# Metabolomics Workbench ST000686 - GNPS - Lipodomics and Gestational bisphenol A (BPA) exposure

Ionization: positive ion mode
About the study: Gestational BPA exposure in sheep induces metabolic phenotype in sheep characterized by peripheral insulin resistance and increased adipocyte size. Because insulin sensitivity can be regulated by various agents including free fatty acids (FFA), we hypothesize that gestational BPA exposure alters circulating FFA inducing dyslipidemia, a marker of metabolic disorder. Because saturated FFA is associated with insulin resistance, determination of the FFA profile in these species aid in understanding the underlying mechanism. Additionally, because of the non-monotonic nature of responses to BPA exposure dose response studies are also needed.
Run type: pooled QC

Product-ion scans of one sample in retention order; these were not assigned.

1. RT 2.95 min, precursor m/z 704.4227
Masse 184.074 Int. 80; Masse 339.254 Int. 77; Masse 339.279 Int. 12; Masse 486.258 Int. 57; Masse 521.390 Int. 15; Masse 541.230 Int. 21
Masse 619.492 Int. 110; Masse 641.480 Int. 41; Masse 643.354 Int. 22; Masse 644.230 Int. 9; Masse 644.326 Int. 29; Masse 645.390 Int. 9
Masse 695.931 Int. 12; Masse 704.428 Int. 999

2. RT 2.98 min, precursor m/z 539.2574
Masse 107.049 Int. 38; Masse 131.084 Int. 44; Masse 144.056 Int. 22; Masse 159.079 Int. 418; Masse 175.014 Int. 90; Masse 184.072 Int. 87
Masse 185.076 Int. 19; Masse 231.077 Int. 78; Masse 253.122 Int. 40; Masse 483.194 Int. 147; Masse 521.381 Int. 38; Masse 539.258 Int. 999

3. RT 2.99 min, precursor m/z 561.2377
Masse 265.223 Int. 6; Masse 335.299 Int. 9; Masse 356.327 Int. 8; Masse 419.389 Int. 7; Masse 431.358 Int. 20; Masse 449.365 Int. 5
Masse 501.265 Int. 7; Masse 501.298 Int. 21; Masse 501.335 Int. 14; Masse 502.304 Int. 48; Masse 525.429 Int. 5; Masse 543.475 Int. 29
Masse 559.422 Int. 8; Masse 561.239 Int. 999

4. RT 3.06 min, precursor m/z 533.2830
Masse 119.086 Int. 340; Masse 120.089 Int. 194; Masse 121.093 Int. 29; Masse 133.065 Int. 60; Masse 134.068 Int. 31; Masse 308.119 Int. 20
Masse 398.201 Int. 19; Masse 399.201 Int. 40; Masse 412.184 Int. 31; Masse 413.184 Int. 37; Masse 474.304 Int. 49; Masse 515.456 Int. 40
Masse 516.437 Int. 26; Masse 533.284 Int. 999

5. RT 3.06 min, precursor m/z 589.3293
Masse 59.063 Int. 412; Masse 571.469 Int. 20; Masse 589.329 Int. 999

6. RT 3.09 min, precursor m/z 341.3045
Masse 71.088 Int. 117; Masse 133.102 Int. 113; Masse 147.116 Int. 150; Masse 152.063 Int. 171; Masse 155.143 Int. 189; Masse 229.042 Int. 116
Masse 235.237 Int. 112; Masse 245.227 Int. 158; Masse 263.238 Int. 189; Masse 281.248 Int. 999; Masse 299.260 Int. 313; Masse 301.140 Int. 220
Masse 323.228 Int. 704; Masse 341.309 Int. 862

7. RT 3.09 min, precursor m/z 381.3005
Masse 81.069 Int. 7; Masse 102.129 Int. 40; Masse 103.131 Int. 26; Masse 135.116 Int. 10; Masse 157.096 Int. 21; Masse 185.096 Int. 30
Masse 223.170 Int. 12; Masse 278.967 Int. 18; Masse 339.224 Int. 20; Masse 349.276 Int. 20; Masse 349.306 Int. 43; Masse 349.322 Int. 10
Masse 363.328 Int. 123; Masse 381.299 Int. 999

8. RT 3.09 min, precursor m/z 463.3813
Masse 81.074 Int. 9; Masse 107.088 Int. 5; Masse 279.233 Int. 17; Masse 319.262 Int. 35; Masse 403.337 Int. 40; Masse 428.309 Int. 20
Masse 445.387 Int. 16; Masse 463.378 Int. 999

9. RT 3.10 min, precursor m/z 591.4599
Masse 59.063 Int. 32; Masse 277.216 Int. 23; Masse 295.225 Int. 10; Masse 301.142 Int. 27; Masse 307.260 Int. 14; Masse 337.237 Int. 45
Masse 411.358 Int. 25; Masse 531.340 Int. 24; Masse 556.453 Int. 17; Masse 573.453 Int. 48; Masse 573.492 Int. 27; Masse 574.315 Int. 13
Masse 574.332 Int. 32; Masse 591.459 Int. 999

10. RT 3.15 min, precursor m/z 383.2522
Masse 323.226 Int. 999; Masse 341.236 Int. 517; Masse 359.248 Int. 78; Masse 383.255 Int. 244

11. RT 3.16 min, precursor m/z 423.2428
Masse 158.997 Int. 169; Masse 323.225 Int. 275; Masse 335.288 Int. 156; Masse 341.198 Int. 999; Masse 359.208 Int. 271; Masse 363.094 Int. 155
Masse 363.218 Int. 343; Masse 382.222 Int. 512; Masse 391.322 Int. 693; Masse 391.359 Int. 202; Masse 405.334 Int. 253; Masse 405.373 Int. 620
Masse 406.370 Int. 199; Masse 423.246 Int. 685

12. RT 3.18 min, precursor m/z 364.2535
Masse 71.087 Int. 41; Masse 253.254 Int. 42; Masse 254.255 Int. 71; Masse 255.258 Int. 127; Masse 323.227 Int. 999; Masse 327.290 Int. 109
Masse 329.297 Int. 828; Masse 341.238 Int. 503; Masse 347.308 Int. 534; Masse 359.247 Int. 98

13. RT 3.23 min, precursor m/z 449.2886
Masse 104.993 Int. 85; Masse 315.229 Int. 102; Masse 367.281 Int. 999; Masse 389.262 Int. 180; Masse 407.268 Int. 67; Masse 413.340 Int. 41
Masse 431.358 Int. 59; Masse 431.388 Int. 42; Masse 449.288 Int. 280

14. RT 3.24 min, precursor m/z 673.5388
Masse 329.242 Int. 999; Masse 367.282 Int. 163; Masse 613.500 Int. 87; Masse 631.508 Int. 48; Masse 673.534 Int. 530

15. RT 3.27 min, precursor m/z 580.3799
Masse 171.099 Int. 74; Masse 184.072 Int. 210; Masse 219.174 Int. 999; Masse 301.141 Int. 357; Masse 302.145 Int. 330; Masse 506.371 Int. 78
Masse 524.376 Int. 450; Masse 526.473 Int. 58; Masse 527.492 Int. 96; Masse 544.482 Int. 151; Masse 545.496 Int. 316; Masse 562.416 Int. 132
Masse 562.493 Int. 597; Masse 563.501 Int. 85

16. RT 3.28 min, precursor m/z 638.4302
Masse 59.062 Int. 177; Masse 337.026 Int. 52; Masse 394.092 Int. 49; Masse 525.185 Int. 74; Masse 526.185 Int. 135; Masse 578.482 Int. 45
Masse 581.249 Int. 79; Masse 582.249 Int. 711; Masse 636.225 Int. 44; Masse 638.431 Int. 999

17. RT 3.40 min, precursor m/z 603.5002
Masse 219.175 Int. 6; Masse 220.174 Int. 5; Masse 323.276 Int. 57; Masse 385.208 Int. 6; Masse 439.204 Int. 7; Masse 543.376 Int. 21
Masse 585.488 Int. 38; Masse 601.541 Int. 6; Masse 603.499 Int. 999

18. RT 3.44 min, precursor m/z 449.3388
Masse 59.062 Int. 999; Masse 147.116 Int. 47; Masse 279.231 Int. 130; Masse 389.243 Int. 153; Masse 389.296 Int. 153; Masse 417.336 Int. 119
Masse 431.348 Int. 121; Masse 431.388 Int. 161

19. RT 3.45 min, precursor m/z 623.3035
Masse 59.062 Int. 148; Masse 88.116 Int. 11; Masse 219.173 Int. 17; Masse 563.216 Int. 55; Masse 563.325 Int. 41; Masse 563.413 Int. 28
Masse 623.303 Int. 999

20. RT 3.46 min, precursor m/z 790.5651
Masse 177.091 Int. 19; Masse 184.073 Int. 185; Masse 772.554 Int. 236; Masse 790.562 Int. 999

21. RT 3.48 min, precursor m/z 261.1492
Masse 56.971 Int. 50; Masse 98.975 Int. 999; Masse 99.979 Int. 753; Masse 116.985 Int. 213; Masse 117.025 Int. 71; Masse 140.001 Int. 424
Masse 141.003 Int. 390; Masse 158.997 Int. 166; Masse 159.033 Int. 201; Masse 160.035 Int. 240; Masse 160.043 Int. 83; Masse 178.044 Int. 131

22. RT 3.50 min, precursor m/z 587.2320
Masse 569.508 Int. 13; Masse 570.384 Int. 13; Masse 585.337 Int. 17; Masse 587.231 Int. 999

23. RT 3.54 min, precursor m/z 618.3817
Masse 88.112 Int. 297; Masse 119.087 Int. 14; Masse 163.111 Int. 13; Masse 276.099 Int. 16; Masse 400.152 Int. 40; Masse 506.194 Int. 103
Masse 531.275 Int. 47; Masse 562.250 Int. 29; Masse 600.312 Int. 16; Masse 616.394 Int. 14; Masse 618.380 Int. 999

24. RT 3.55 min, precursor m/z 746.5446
Masse 133.064 Int. 12; Masse 177.091 Int. 228; Masse 184.074 Int. 19; Masse 547.316 Int. 53; Masse 686.447 Int. 10; Masse 686.488 Int. 10
Masse 690.298 Int. 10; Masse 728.530 Int. 29; Masse 746.545 Int. 999

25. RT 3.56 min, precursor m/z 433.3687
Masse 69.072 Int. 18; Masse 88.111 Int. 20; Masse 119.083 Int. 6; Masse 120.088 Int. 24; Masse 133.092 Int. 25; Masse 249.179 Int. 34
Masse 321.030 Int. 29; Masse 323.232 Int. 29; Masse 415.342 Int. 11; Masse 415.361 Int. 22; Masse 415.379 Int. 33; Masse 416.233 Int. 22
Masse 433.367 Int. 999

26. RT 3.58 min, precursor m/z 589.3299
Masse 59.062 Int. 219; Masse 571.368 Int. 23; Masse 571.484 Int. 11; Masse 587.500 Int. 12; Masse 589.328 Int. 999

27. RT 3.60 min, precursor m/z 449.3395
Masse 59.062 Int. 999; Masse 135.115 Int. 40; Masse 319.267 Int. 41; Masse 389.337 Int. 46; Masse 414.334 Int. 59; Masse 417.330 Int. 97
Masse 431.087 Int. 156; Masse 431.349 Int. 98; Masse 431.385 Int. 101

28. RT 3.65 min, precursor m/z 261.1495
Masse 98.975 Int. 999; Masse 99.977 Int. 207; Masse 116.984 Int. 64; Masse 140.003 Int. 325; Masse 141.006 Int. 194; Masse 158.995 Int. 86
Masse 159.014 Int. 115; Masse 159.034 Int. 209; Masse 160.004 Int. 86; Masse 160.038 Int. 262; Masse 160.046 Int. 58; Masse 200.055 Int. 135
Masse 201.063 Int. 248; Masse 219.037 Int. 81

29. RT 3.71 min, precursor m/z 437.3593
Masse 149.023 Int. 90; Masse 150.024 Int. 36; Masse 210.185 Int. 30; Masse 261.043 Int. 30; Masse 279.053 Int. 41; Masse 377.126 Int. 196
Masse 385.318 Int. 37; Masse 392.289 Int. 49; Masse 395.139 Int. 65; Masse 396.281 Int. 29; Masse 405.337 Int. 224; Masse 419.367 Int. 35
Masse 420.375 Int. 88; Masse 437.360 Int. 999

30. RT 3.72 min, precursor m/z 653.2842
Masse 329.099 Int. 36; Masse 385.160 Int. 15; Masse 409.065 Int. 28; Masse 485.094 Int. 19; Masse 541.159 Int. 146; Masse 597.224 Int. 260
Masse 636.333 Int. 63; Masse 653.285 Int. 999

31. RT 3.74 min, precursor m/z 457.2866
Masse 173.041 Int. 41; Masse 285.168 Int. 60; Masse 289.101 Int. 114; Masse 323.226 Int. 687; Masse 337.243 Int. 116; Masse 341.236 Int. 398
Masse 345.161 Int. 147; Masse 355.255 Int. 53; Masse 397.265 Int. 129; Masse 397.293 Int. 212; Masse 401.225 Int. 598; Masse 415.301 Int. 92
Masse 457.285 Int. 999

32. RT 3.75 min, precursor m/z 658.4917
Masse 133.065 Int. 35; Masse 177.090 Int. 408; Masse 459.260 Int. 45; Masse 598.426 Int. 65; Masse 658.490 Int. 999

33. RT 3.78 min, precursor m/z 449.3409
Masse 59.062 Int. 999; Masse 417.337 Int. 56; Masse 431.394 Int. 117

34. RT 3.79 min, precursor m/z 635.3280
Masse 163.114 Int. 35; Masse 219.173 Int. 45; Masse 223.058 Int. 16; Masse 271.206 Int. 19; Masse 279.114 Int. 23; Masse 335.186 Int. 31
Masse 361.098 Int. 30; Masse 467.144 Int. 53; Masse 517.167 Int. 14; Masse 523.203 Int. 129; Masse 579.263 Int. 210; Masse 603.458 Int. 26
Masse 633.281 Int. 47; Masse 635.329 Int. 999

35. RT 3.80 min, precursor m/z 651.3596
Masse 165.030 Int. 18; Masse 241.060 Int. 18; Masse 261.110 Int. 6; Masse 353.188 Int. 78; Masse 539.230 Int. 26; Masse 591.223 Int. 8
Masse 591.371 Int. 18; Masse 591.429 Int. 28; Masse 595.295 Int. 103; Masse 634.318 Int. 42; Masse 649.260 Int. 9; Masse 651.358 Int. 999

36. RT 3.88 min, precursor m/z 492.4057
Masse 102.128 Int. 999; Masse 251.046 Int. 184; Masse 307.110 Int. 330; Masse 363.173 Int. 785; Masse 419.235 Int. 486; Masse 433.277 Int. 56
Masse 474.410 Int. 55; Masse 475.191 Int. 47; Masse 475.300 Int. 718; Masse 492.408 Int. 787

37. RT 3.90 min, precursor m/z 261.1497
Masse 98.975 Int. 999; Masse 99.978 Int. 305; Masse 140.000 Int. 198; Masse 140.966 Int. 103; Masse 141.004 Int. 492; Masse 158.998 Int. 91
Masse 159.032 Int. 237; Masse 159.044 Int. 109; Masse 159.998 Int. 107; Masse 160.033 Int. 269; Masse 219.145 Int. 43

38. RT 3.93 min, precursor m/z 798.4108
Masse 184.073 Int. 216; Masse 391.284 Int. 106; Masse 780.555 Int. 719; Masse 798.412 Int. 999

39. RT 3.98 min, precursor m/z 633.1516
Masse 184.073 Int. 187; Masse 358.070 Int. 23; Masse 374.098 Int. 26; Masse 456.339 Int. 19; Masse 572.893 Int. 10; Masse 601.475 Int. 25
Masse 616.178 Int. 8; Masse 631.505 Int. 8; Masse 633.153 Int. 999

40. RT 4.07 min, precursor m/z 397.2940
Masse 97.100 Int. 28; Masse 109.099 Int. 47; Masse 119.085 Int. 42; Masse 155.034 Int. 124; Masse 173.041 Int. 271; Masse 191.052 Int. 18
Masse 285.168 Int. 179; Masse 303.181 Int. 11; Masse 337.311 Int. 24; Masse 397.294 Int. 999

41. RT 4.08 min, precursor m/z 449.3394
Masse 59.062 Int. 999; Masse 431.381 Int. 57

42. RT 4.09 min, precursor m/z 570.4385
Masse 133.063 Int. 42; Masse 177.090 Int. 649; Masse 371.208 Int. 104; Masse 413.269 Int. 44; Masse 489.467 Int. 55; Masse 517.466 Int. 65
Masse 553.482 Int. 34; Masse 570.436 Int. 999

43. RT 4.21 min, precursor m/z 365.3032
Masse 81.074 Int. 15; Masse 88.113 Int. 43; Masse 89.116 Int. 12; Masse 151.098 Int. 10; Masse 185.043 Int. 20; Masse 203.053 Int. 78
Masse 305.271 Int. 22; Masse 347.293 Int. 16; Masse 347.329 Int. 47; Masse 365.304 Int. 999

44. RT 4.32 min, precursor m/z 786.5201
Masse 59.062 Int. 58; Masse 184.073 Int. 547; Masse 193.120 Int. 23; Masse 645.494 Int. 30; Masse 768.554 Int. 409; Masse 786.518 Int. 999

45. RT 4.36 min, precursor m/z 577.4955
Masse 119.086 Int. 51; Masse 209.151 Int. 38; Masse 279.232 Int. 191; Masse 280.236 Int. 160; Masse 413.260 Int. 27; Masse 524.457 Int. 40
Masse 542.470 Int. 262; Masse 559.474 Int. 95; Masse 560.477 Int. 574; Masse 577.491 Int. 999

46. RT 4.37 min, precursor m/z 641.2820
Masse 59.063 Int. 14; Masse 605.447 Int. 44; Masse 624.397 Int. 90; Masse 624.521 Int. 90; Masse 641.277 Int. 999

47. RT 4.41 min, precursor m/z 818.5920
Masse 184.073 Int. 135; Masse 635.467 Int. 118; Masse 759.460 Int. 175; Masse 800.584 Int. 144; Masse 818.594 Int. 999

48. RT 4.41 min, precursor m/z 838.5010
Masse 184.073 Int. 38; Masse 256.082 Int. 5; Masse 402.168 Int. 16; Masse 620.332 Int. 46; Masse 635.471 Int. 7; Masse 655.493 Int. 72
Masse 759.458 Int. 9; Masse 779.486 Int. 101; Masse 779.546 Int. 15; Masse 780.572 Int. 20; Masse 820.549 Int. 27; Masse 820.581 Int. 10
Masse 838.503 Int. 999

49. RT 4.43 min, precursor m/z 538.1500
Masse 104.108 Int. 60; Masse 207.031 Int. 335; Masse 223.063 Int. 999; Masse 225.044 Int. 254; Masse 265.018 Int. 66; Masse 281.052 Int. 746
Masse 297.081 Int. 180; Masse 299.061 Int. 433; Masse 397.369 Int. 376; Masse 503.107 Int. 161; Masse 520.383 Int. 56; Masse 520.466 Int. 56
Masse 521.119 Int. 340; Masse 538.155 Int. 578

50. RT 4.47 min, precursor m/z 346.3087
Masse 81.071 Int. 14; Masse 98.984 Int. 67; Masse 98.994 Int. 15; Masse 115.123 Int. 16; Masse 174.995 Int. 93; Masse 176.990 Int. 50
Masse 284.028 Int. 38; Masse 302.025 Int. 118; Masse 328.998 Int. 27; Masse 329.088 Int. 55; Masse 329.215 Int. 41; Masse 346.308 Int. 999

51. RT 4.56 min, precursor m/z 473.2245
Masse 147.020 Int. 132; Masse 165.031 Int. 56; Masse 305.035 Int. 45; Masse 361.097 Int. 97; Masse 417.161 Int. 999; Masse 473.223 Int. 431

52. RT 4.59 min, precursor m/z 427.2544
Masse 88.114 Int. 26; Masse 164.984 Int. 101; Masse 179.001 Int. 210; Masse 180.980 Int. 69; Masse 194.995 Int. 69; Masse 197.013 Int. 20
Masse 210.992 Int. 28; Masse 247.062 Int. 89; Masse 263.058 Int. 34; Masse 265.072 Int. 29; Masse 281.069 Int. 24; Masse 329.141 Int. 42
Masse 344.987 Int. 19; Masse 427.252 Int. 999

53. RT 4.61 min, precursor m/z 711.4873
Masse 59.061 Int. 13; Masse 162.952 Int. 16; Masse 528.419 Int. 42; Masse 652.409 Int. 291; Masse 711.484 Int. 999

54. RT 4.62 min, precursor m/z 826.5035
Masse 184.073 Int. 172; Masse 185.076 Int. 28; Masse 608.329 Int. 30; Masse 637.482 Int. 81; Masse 761.478 Int. 58; Masse 808.583 Int. 618
Masse 826.502 Int. 999

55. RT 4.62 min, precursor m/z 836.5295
Masse 184.072 Int. 12; Masse 618.309 Int. 10; Masse 618.346 Int. 11; Masse 653.472 Int. 47; Masse 777.453 Int. 215; Masse 818.611 Int. 11
Masse 836.529 Int. 999

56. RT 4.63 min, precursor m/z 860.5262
Masse 184.071 Int. 16; Masse 677.460 Int. 64; Masse 801.450 Int. 246; Masse 842.585 Int. 16; Masse 860.526 Int. 999

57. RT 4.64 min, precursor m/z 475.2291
Masse 147.020 Int. 83; Masse 148.023 Int. 46; Masse 149.021 Int. 46; Masse 165.030 Int. 50; Masse 307.038 Int. 47; Masse 362.102 Int. 53
Masse 363.103 Int. 67; Masse 363.176 Int. 62; Masse 363.198 Int. 70; Masse 417.157 Int. 62; Masse 418.162 Int. 310; Masse 419.166 Int. 999
Masse 419.236 Int. 48; Masse 475.229 Int. 550

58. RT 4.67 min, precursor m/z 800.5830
Masse 184.073 Int. 301; Masse 782.570 Int. 999; Masse 800.580 Int. 575

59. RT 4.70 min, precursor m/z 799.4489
Masse 184.073 Int. 305; Masse 185.076 Int. 46; Masse 781.560 Int. 999; Masse 799.449 Int. 97

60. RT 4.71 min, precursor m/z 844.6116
Masse 184.074 Int. 180; Masse 661.480 Int. 258; Masse 785.476 Int. 408; Masse 826.596 Int. 195; Masse 844.606 Int. 999

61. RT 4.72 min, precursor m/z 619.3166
Masse 147.017 Int. 130; Masse 223.050 Int. 447; Masse 239.050 Int. 132; Masse 243.177 Int. 133; Masse 271.209 Int. 258; Masse 279.117 Int. 214
Masse 335.174 Int. 548; Masse 339.249 Int. 118; Masse 431.138 Int. 177; Masse 453.124 Int. 273; Masse 525.239 Int. 196; Masse 563.235 Int. 203
Masse 565.243 Int. 999; Masse 601.439 Int. 262

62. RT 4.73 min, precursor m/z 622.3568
Masse 223.052 Int. 231; Masse 271.206 Int. 166; Masse 272.210 Int. 219; Masse 279.115 Int. 256; Masse 280.118 Int. 220; Masse 335.178 Int. 214
Masse 336.182 Int. 267; Masse 434.159 Int. 270; Masse 453.124 Int. 247; Masse 454.128 Int. 374; Masse 509.186 Int. 493; Masse 510.189 Int. 999
Masse 565.249 Int. 171; Masse 566.252 Int. 676

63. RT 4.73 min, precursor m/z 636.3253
Masse 223.053 Int. 470; Masse 224.056 Int. 327; Masse 245.000 Int. 179; Masse 279.116 Int. 346; Masse 280.121 Int. 390; Masse 397.065 Int. 187
Masse 433.156 Int. 370; Masse 434.158 Int. 511; Masse 453.121 Int. 405; Masse 454.128 Int. 593; Masse 509.188 Int. 481; Masse 510.191 Int. 469
Masse 621.306 Int. 291; Masse 622.317 Int. 999

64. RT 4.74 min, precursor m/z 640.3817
Masse 280.118 Int. 43; Masse 336.181 Int. 50; Masse 337.184 Int. 41; Masse 454.128 Int. 55; Masse 455.130 Int. 81; Masse 510.190 Int. 179
Masse 511.193 Int. 319; Masse 566.252 Int. 78; Masse 567.256 Int. 289; Masse 622.314 Int. 55; Masse 623.318 Int. 999

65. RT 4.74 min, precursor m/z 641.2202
Masse 511.192 Int. 117; Masse 512.195 Int. 164; Masse 567.254 Int. 56; Masse 568.257 Int. 153; Masse 623.317 Int. 64; Masse 624.321 Int. 999

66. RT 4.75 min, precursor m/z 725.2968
Masse 623.316 Int. 47; Masse 624.319 Int. 118; Masse 643.292 Int. 999; Masse 684.237 Int. 146; Masse 725.296 Int. 372

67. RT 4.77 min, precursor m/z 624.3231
Masse 223.052 Int. 24; Masse 224.056 Int. 22; Masse 280.118 Int. 20; Masse 336.181 Int. 20; Masse 337.184 Int. 20; Masse 435.161 Int. 22
Masse 455.129 Int. 34; Masse 456.132 Int. 33; Masse 510.190 Int. 22; Masse 511.193 Int. 92; Masse 512.195 Int. 147; Masse 567.256 Int. 36
Masse 568.259 Int. 120; Masse 624.321 Int. 999

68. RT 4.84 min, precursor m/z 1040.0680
Masse 343.194 Int. 40; Masse 478.329 Int. 130; Masse 479.332 Int. 45; Masse 643.302 Int. 29; Masse 728.913 Int. 44; Masse 729.413 Int. 185
Masse 729.918 Int. 647; Masse 730.424 Int. 224; Masse 963.503 Int. 26; Masse 980.462 Int. 34; Masse 980.500 Int. 26; Masse 981.514 Int. 54
Masse 982.515 Int. 30; Masse 1040.073 Int. 999

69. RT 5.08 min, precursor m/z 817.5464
Masse 163.112 Int. 64; Masse 179.107 Int. 57; Masse 184.073 Int. 28; Masse 219.174 Int. 206; Masse 364.186 Int. 42; Masse 470.228 Int. 82
Masse 526.294 Int. 95; Masse 576.274 Int. 54; Masse 582.360 Int. 43; Masse 632.336 Int. 140; Masse 688.398 Int. 425; Masse 744.461 Int. 197
Masse 800.527 Int. 149; Masse 817.554 Int. 999

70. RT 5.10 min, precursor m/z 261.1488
Masse 98.976 Int. 999; Masse 99.980 Int. 104; Masse 116.987 Int. 150; Masse 140.000 Int. 380; Masse 140.010 Int. 61; Masse 141.007 Int. 411
Masse 158.998 Int. 65; Masse 160.003 Int. 44; Masse 160.037 Int. 394; Masse 177.044 Int. 138; Masse 178.047 Int. 185; Masse 201.059 Int. 147
Masse 217.191 Int. 204

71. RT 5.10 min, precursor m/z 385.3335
Masse 55.056 Int. 46; Masse 101.060 Int. 94; Masse 111.045 Int. 290; Masse 115.078 Int. 147; Masse 129.053 Int. 375; Masse 143.071 Int. 287
Masse 239.243 Int. 144; Masse 251.118 Int. 49; Masse 353.307 Int. 460; Masse 367.317 Int. 327; Masse 367.341 Int. 89; Masse 385.337 Int. 999

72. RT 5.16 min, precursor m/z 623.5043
Masse 119.088 Int. 21; Masse 223.052 Int. 48; Masse 273.208 Int. 18; Masse 335.182 Int. 20; Masse 434.153 Int. 30; Masse 510.185 Int. 49
Masse 511.183 Int. 24; Masse 511.195 Int. 16; Masse 550.244 Int. 34; Masse 567.261 Int. 55; Masse 606.312 Int. 82; Masse 606.336 Int. 31
Masse 606.422 Int. 71; Masse 623.501 Int. 999

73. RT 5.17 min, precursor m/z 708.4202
Masse 88.113 Int. 207; Masse 474.467 Int. 72; Masse 492.479 Int. 54; Masse 514.461 Int. 999; Masse 638.454 Int. 395; Masse 697.543 Int. 55
Masse 708.416 Int. 848

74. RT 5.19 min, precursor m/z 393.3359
Masse 109.103 Int. 42; Masse 149.023 Int. 562; Masse 150.027 Int. 415; Masse 151.029 Int. 566; Masse 167.034 Int. 100; Masse 168.042 Int. 90
Masse 169.044 Int. 63; Masse 184.072 Int. 146; Masse 184.089 Int. 33; Masse 280.167 Int. 34; Masse 281.167 Int. 182; Masse 332.969 Int. 59
Masse 365.270 Int. 47; Masse 393.339 Int. 999

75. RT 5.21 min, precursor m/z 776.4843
Masse 184.073 Int. 650; Masse 185.080 Int. 163; Masse 285.017 Int. 90; Masse 304.031 Int. 136; Masse 445.233 Int. 127; Masse 592.441 Int. 130
Masse 593.440 Int. 341; Masse 638.456 Int. 417; Masse 654.427 Int. 102; Masse 693.404 Int. 105; Masse 697.522 Int. 999; Masse 717.444 Int. 414
Masse 758.569 Int. 202; Masse 773.510 Int. 371

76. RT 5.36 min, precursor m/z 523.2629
Masse 107.049 Int. 73; Masse 115.054 Int. 32; Masse 129.065 Int. 26; Masse 131.085 Int. 78; Masse 144.055 Int. 21; Masse 145.066 Int. 20
Masse 159.019 Int. 73; Masse 159.080 Int. 454; Masse 169.075 Int. 20; Masse 215.082 Int. 154; Masse 487.458 Int. 34; Masse 523.261 Int. 999

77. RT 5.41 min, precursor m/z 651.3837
Masse 159.080 Int. 148; Masse 175.016 Int. 39; Masse 215.146 Int. 101; Masse 231.078 Int. 104; Masse 251.107 Int. 34; Masse 253.123 Int. 139
Masse 309.189 Int. 81; Masse 365.254 Int. 38; Masse 415.195 Int. 34; Masse 483.201 Int. 44; Masse 539.258 Int. 151; Masse 595.322 Int. 361
Masse 616.508 Int. 105; Masse 651.385 Int. 999

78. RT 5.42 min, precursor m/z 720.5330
Masse 184.073 Int. 25; Masse 280.263 Int. 17; Masse 461.793 Int. 23; Masse 500.482 Int. 107; Masse 501.490 Int. 26; Masse 518.494 Int. 106
Masse 621.353 Int. 33; Masse 650.422 Int. 14; Masse 680.434 Int. 21; Masse 681.442 Int. 15; Masse 690.996 Int. 74; Masse 691.499 Int. 34
Masse 718.248 Int. 28; Masse 720.536 Int. 999

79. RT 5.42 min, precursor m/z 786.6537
Masse 86.097 Int. 72; Masse 184.073 Int. 251; Masse 185.077 Int. 22; Masse 198.089 Int. 34; Masse 219.175 Int. 19; Masse 350.174 Int. 42
Masse 568.340 Int. 47; Masse 664.470 Int. 17; Masse 715.576 Int. 29; Masse 723.537 Int. 12; Masse 768.586 Int. 201; Masse 784.127 Int. 18
Masse 786.652 Int. 999

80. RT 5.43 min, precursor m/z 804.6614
Masse 104.107 Int. 43; Masse 184.073 Int. 402; Masse 185.076 Int. 60; Masse 413.269 Int. 42; Masse 414.274 Int. 75; Masse 621.492 Int. 126
Masse 719.458 Int. 37; Masse 745.486 Int. 193; Masse 786.595 Int. 433; Masse 786.640 Int. 48; Masse 787.502 Int. 23; Masse 800.526 Int. 18
Masse 804.666 Int. 999

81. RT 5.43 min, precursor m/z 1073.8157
Masse 453.338 Int. 83; Masse 540.482 Int. 46; Masse 643.335 Int. 58; Masse 664.468 Int. 200; Masse 723.543 Int. 999; Masse 724.546 Int. 235
Masse 1073.820 Int. 574

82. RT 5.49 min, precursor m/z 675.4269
Masse 184.073 Int. 999; Masse 675.427 Int. 549

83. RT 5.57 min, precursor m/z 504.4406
Masse 282.053 Int. 11; Masse 504.441 Int. 999

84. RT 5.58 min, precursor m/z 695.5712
Masse 482.492 Int. 22; Masse 488.485 Int. 20; Masse 506.492 Int. 18; Masse 512.503 Int. 133; Masse 580.538 Int. 26; Masse 636.496 Int. 253
Masse 695.569 Int. 999

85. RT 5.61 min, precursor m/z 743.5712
Masse 184.073 Int. 51; Masse 560.502 Int. 159; Masse 684.493 Int. 236; Masse 743.567 Int. 999

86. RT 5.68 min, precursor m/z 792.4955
Masse 162.955 Int. 15; Masse 184.073 Int. 175; Masse 490.291 Int. 22; Masse 603.529 Int. 8; Masse 609.434 Int. 23; Masse 649.529 Int. 9
Masse 651.538 Int. 10; Masse 733.424 Int. 144; Masse 774.523 Int. 9; Masse 774.541 Int. 17; Masse 792.498 Int. 999

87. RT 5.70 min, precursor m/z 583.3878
Masse 219.175 Int. 999; Masse 237.078 Int. 113; Masse 238.081 Int. 89; Masse 279.270 Int. 64; Masse 565.404 Int. 42; Masse 583.384 Int. 612

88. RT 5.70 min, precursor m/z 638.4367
Masse 88.113 Int. 93; Masse 223.053 Int. 71; Masse 271.205 Int. 42; Masse 279.116 Int. 54; Masse 453.126 Int. 63; Masse 509.189 Int. 192
Masse 565.252 Int. 151; Masse 621.312 Int. 999; Masse 638.435 Int. 329

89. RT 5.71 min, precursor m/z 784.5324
Masse 184.073 Int. 341; Masse 219.175 Int. 999; Masse 625.521 Int. 43; Masse 725.478 Int. 41; Masse 766.577 Int. 223

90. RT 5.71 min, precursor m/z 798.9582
Masse 125.000 Int. 79; Masse 184.074 Int. 999; Masse 219.177 Int. 150; Masse 502.323 Int. 49; Masse 615.492 Int. 41; Masse 616.523 Int. 54
Masse 739.476 Int. 89; Masse 740.499 Int. 163; Masse 776.523 Int. 91; Masse 780.577 Int. 369; Masse 781.569 Int. 91; Masse 797.014 Int. 61

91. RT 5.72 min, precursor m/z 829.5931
Masse 184.074 Int. 134; Masse 185.076 Int. 23; Masse 219.174 Int. 21; Masse 770.480 Int. 21; Masse 811.604 Int. 427; Masse 829.593 Int. 999
